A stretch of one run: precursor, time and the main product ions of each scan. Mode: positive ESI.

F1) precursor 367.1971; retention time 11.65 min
strong (>30%): 367.194
medium (5-30%): 147.118 165.022 209.049 310.214 327.226 329.244 365.136
weak (<5%): 135.010 188.148

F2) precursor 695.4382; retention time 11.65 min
strong (>30%): 367.193 368.198
medium (5-30%): 184.077 351.215 369.210 385.207
weak (<5%): 287.271 367.336 373.191 404.078

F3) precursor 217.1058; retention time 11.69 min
strong (>30%): 217.103
medium (5-30%): 127.997 147.082 158.926 160.065 172.115 174.994 187.118 195.945 198.185

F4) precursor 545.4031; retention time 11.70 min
strong (>30%): 545.402
medium (5-30%): 162.948 263.155 315.197 354.740 364.755 439.912 483.108 500.893 525.220

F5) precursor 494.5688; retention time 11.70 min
strong (>30%): 494.564
medium (5-30%): 142.975 164.936 170.997 232.944 315.197 350.230 424.833 432.245 442.211

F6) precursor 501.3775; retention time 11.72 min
strong (>30%): 501.378
medium (5-30%): 127.051 131.093 219.136 265.054 306.952 345.294 363.286 369.345 435.241

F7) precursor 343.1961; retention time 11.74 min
strong (>30%): 343.195
medium (5-30%): 104.998 133.033 153.023 166.036 189.042 211.062 229.129 234.145 305.247

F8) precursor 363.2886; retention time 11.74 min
strong (>30%): 343.196 344.199 363.286
medium (5-30%): 121.099 140.986 169.022 187.001 191.011 226.965 361.205

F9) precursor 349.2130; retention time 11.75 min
strong (>30%): 309.217 349.211
medium (5-30%): 288.236 310.221 327.231 347.182
weak (<5%): 104.997 129.078 310.084 328.081

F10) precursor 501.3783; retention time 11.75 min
strong (>30%): 501.375
medium (5-30%): 107.094 196.045 204.005 245.923 349.743 362.068 366.139 407.168 498.302

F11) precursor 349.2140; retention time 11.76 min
strong (>30%): 349.210
medium (5-30%): 309.217 310.220 327.228
weak (<5%): 169.094 193.075 213.121 306.250 306.273 311.241

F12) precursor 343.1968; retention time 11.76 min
strong (>30%): 343.193
medium (5-30%): 105.001 135.115 177.166 184.046 287.232 305.248
weak (<5%): 119.086 149.097 231.067

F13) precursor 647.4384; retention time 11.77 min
strong (>30%): 343.194
medium (5-30%): 344.198 361.204 362.204
weak (<5%): 345.199

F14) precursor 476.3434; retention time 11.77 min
strong (>30%): 343.193 344.197 361.202
medium (5-30%): 135.116 149.096 221.154 249.192 305.248 325.243 362.203

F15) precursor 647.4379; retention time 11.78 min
strong (>30%): 343.194
medium (5-30%): 344.198 361.204 644.016 645.454
weak (<5%): 327.221 345.204 362.206 608.134 645.017

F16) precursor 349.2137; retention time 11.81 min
strong (>30%): 349.211
medium (5-30%): 96.093 149.129 203.948 207.978 240.238 277.167 300.905 309.225 347.179

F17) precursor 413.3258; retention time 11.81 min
strong (>30%): 413.322
medium (5-30%): 135.000 154.942 184.070 205.052 210.965 277.250 327.206 338.230 406.350

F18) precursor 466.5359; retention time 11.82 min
strong (>30%): 466.533
medium (5-30%): 149.136 227.085 247.974 361.277 364.200 390.256 403.358 406.847 445.855

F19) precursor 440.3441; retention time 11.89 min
strong (>30%): 319.196 337.206 338.204
medium (5-30%): 97.114 159.026 266.094 320.197 355.213 365.245 438.501

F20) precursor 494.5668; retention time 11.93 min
strong (>30%): 494.565
medium (5-30%): 122.067 136.071 147.053 235.789 343.267 369.361 394.320 400.780 459.319

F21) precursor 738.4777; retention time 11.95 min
strong (>30%): 184.072 738.472
medium (5-30%): 323.200 378.245 499.175 513.104 697.542 727.959 734.579 735.577

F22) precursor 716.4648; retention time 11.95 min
strong (>30%): 184.072 716.459
medium (5-30%): 220.943 314.321 369.217 403.322 511.208 622.544 692.982 713.590

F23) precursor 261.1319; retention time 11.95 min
strong (>30%): 261.131
medium (5-30%): 131.089 142.074 180.085 185.136 197.114 203.141 245.224 259.102 259.282

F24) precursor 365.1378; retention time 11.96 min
strong (>30%): 365.135
medium (5-30%): 137.131 161.134 209.205 277.917 309.216 319.196 337.201 341.238 363.284

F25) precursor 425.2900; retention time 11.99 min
strong (>30%): 425.286
weak (<5%): 254.028 295.211 307.182 357.098 369.206 406.334 415.714 423.277 423.347

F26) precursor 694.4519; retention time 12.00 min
strong (>30%): 694.445
medium (5-30%): 184.072 691.470
weak (<5%): 146.075 287.682 378.775 597.239 690.561 691.557 692.470

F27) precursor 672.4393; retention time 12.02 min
strong (>30%): 672.435
medium (5-30%): 669.427
weak (<5%): 135.003 141.167 177.114 225.917 289.742 663.365 669.927 670.448

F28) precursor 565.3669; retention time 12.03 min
strong (>30%): 563.265 565.362
medium (5-30%): 142.155 229.141 248.234 267.086 412.297 469.876 504.239 520.488

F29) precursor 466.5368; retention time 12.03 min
strong (>30%): 466.534
medium (5-30%): 124.014 125.004 210.185 226.953 249.173 269.224 356.091 401.805 421.815

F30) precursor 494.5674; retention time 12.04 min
strong (>30%): 494.566
medium (5-30%): 210.076 323.215 452.304 492.316
weak (<5%): 91.052 197.019 284.183 311.228 492.267

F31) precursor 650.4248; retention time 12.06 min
strong (>30%): 650.420
weak (<5%): 107.969 133.086 177.109 178.114 283.284 448.271 553.449 612.298 647.471

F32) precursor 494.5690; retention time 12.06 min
strong (>30%): 494.564
medium (5-30%): 150.069 242.293 334.857 384.163 390.193 437.353 455.331 491.301 492.343

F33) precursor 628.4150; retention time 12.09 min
strong (>30%): 628.409
medium (5-30%): 221.134
weak (<5%): 102.069 117.085 267.219 270.286 289.742 311.245 327.314 424.198

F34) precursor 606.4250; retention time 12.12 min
strong (>30%): 131.075 221.139 243.153 343.190 443.359 494.287 494.294 603.414 603.540 604.388

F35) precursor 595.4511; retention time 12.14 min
strong (>30%): 309.217 327.229
medium (5-30%): 133.088 184.871 276.151 277.131 300.232 310.222 311.230 334.317

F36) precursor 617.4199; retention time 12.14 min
strong (>30%): 255.143 302.145 329.257 330.246 456.000 477.980 558.014 584.882 614.372 615.891

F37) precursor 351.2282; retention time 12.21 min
strong (>30%): 351.226
medium (5-30%): 129.986 171.951 254.888 309.221 311.231 313.299 328.092 348.304 349.183

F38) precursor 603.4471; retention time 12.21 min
strong (>30%): 603.445
medium (5-30%): 133.978 155.086 184.076 233.071 261.122 271.137 392.307 538.794 601.397

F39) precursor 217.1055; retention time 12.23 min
strong (>30%): 217.106
medium (5-30%): 135.003 187.142 201.023 203.136 204.136
weak (<5%): 175.112

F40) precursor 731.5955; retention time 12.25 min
strong (>30%): 184.074 589.550
medium (5-30%): 98.984 181.158 214.113 308.290 590.553 660.279 730.071 731.599

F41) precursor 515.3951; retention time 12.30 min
strong (>30%): 515.390
medium (5-30%): 105.067 144.078 155.093 210.113 277.111 303.250 395.225 474.304 513.009

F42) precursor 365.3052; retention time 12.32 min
strong (>30%): 365.302
weak (<5%): 124.087 140.980 184.072 264.270 265.209 323.233 357.305 362.811 363.243

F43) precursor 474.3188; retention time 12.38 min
strong (>30%): 474.315
weak (<5%): 133.086 189.042 229.165 297.167 405.151 464.314 471.295 471.357 472.368

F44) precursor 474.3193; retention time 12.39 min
strong (>30%): 474.316
weak (<5%): 135.010 200.969 264.762 301.291 313.243 351.200 433.278 471.318 471.356

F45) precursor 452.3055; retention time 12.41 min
strong (>30%): 452.303
weak (<5%): 180.179 199.125 214.061 265.255 267.164 344.190 365.314 368.948 421.247

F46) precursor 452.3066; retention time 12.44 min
strong (>30%): 452.303
weak (<5%): 151.077 191.108 198.068 207.092 233.074 260.945 295.167 305.256 381.322

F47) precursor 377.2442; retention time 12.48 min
strong (>30%): 377.239
medium (5-30%): 105.069 151.033 185.011 189.004 313.250 339.210 354.201 355.198 375.371

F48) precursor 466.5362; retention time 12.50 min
strong (>30%): 466.533
medium (5-30%): 161.132 320.206 321.209 325.782 339.219 340.217 408.336 463.339
weak (<5%): 179.146

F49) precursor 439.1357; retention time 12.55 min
strong (>30%): 439.132
medium (5-30%): 116.053 172.113 227.023 395.290 399.193 436.306 437.266 437.317 437.360

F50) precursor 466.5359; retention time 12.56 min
strong (>30%): 466.533
medium (5-30%): 140.966 173.138 184.892 211.038 226.948 233.072 242.288 389.063 464.312

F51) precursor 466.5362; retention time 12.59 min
strong (>30%): 466.535
medium (5-30%): 154.007 171.114 184.079 209.059 242.288 264.264 381.352 429.267 464.229

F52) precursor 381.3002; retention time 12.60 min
strong (>30%): 381.298
medium (5-30%): 109.099 339.181
weak (<5%): 105.071 144.978 177.990 179.181 189.008 359.245 378.798

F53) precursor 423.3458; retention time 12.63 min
strong (>30%): 423.344
medium (5-30%): 95.079 187.104 252.122 264.280 284.240 295.119 337.177 351.745 421.324

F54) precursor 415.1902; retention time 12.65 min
strong (>30%): 415.188
medium (5-30%): 116.051 172.116 173.117 294.156
weak (<5%): 129.986 184.078 193.014 260.078 267.122

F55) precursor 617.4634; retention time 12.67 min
strong (>30%): 617.459
weak (<5%): 174.079 252.983 289.949 340.071 353.917 393.973 477.999 540.008 615.586

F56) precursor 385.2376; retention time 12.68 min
strong (>30%): 385.233
medium (5-30%): 97.108 131.087 139.110 144.093 249.921 315.226 321.122 367.339 383.277

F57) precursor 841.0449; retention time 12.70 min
strong (>30%): 184.072 837.667 841.048
medium (5-30%): 352.892 491.778 653.581 702.873 777.585 823.487 836.665

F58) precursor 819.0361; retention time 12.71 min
strong (>30%): 184.074 815.698 816.707 819.028
medium (5-30%): 185.075 186.075 463.188 749.799 764.578 814.672

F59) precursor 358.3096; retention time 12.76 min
strong (>30%): 358.306
medium (5-30%): 166.070 184.075 186.079 188.875 219.862 225.041 264.263 315.225 356.320

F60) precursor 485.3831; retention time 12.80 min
strong (>30%): 485.382
medium (5-30%): 167.105 216.918 278.887 334.715 347.016 362.262 390.253 451.301 482.361

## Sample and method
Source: Actinomyces bovis
Instrument: maXis
Sample: material: biofilm extract
Project: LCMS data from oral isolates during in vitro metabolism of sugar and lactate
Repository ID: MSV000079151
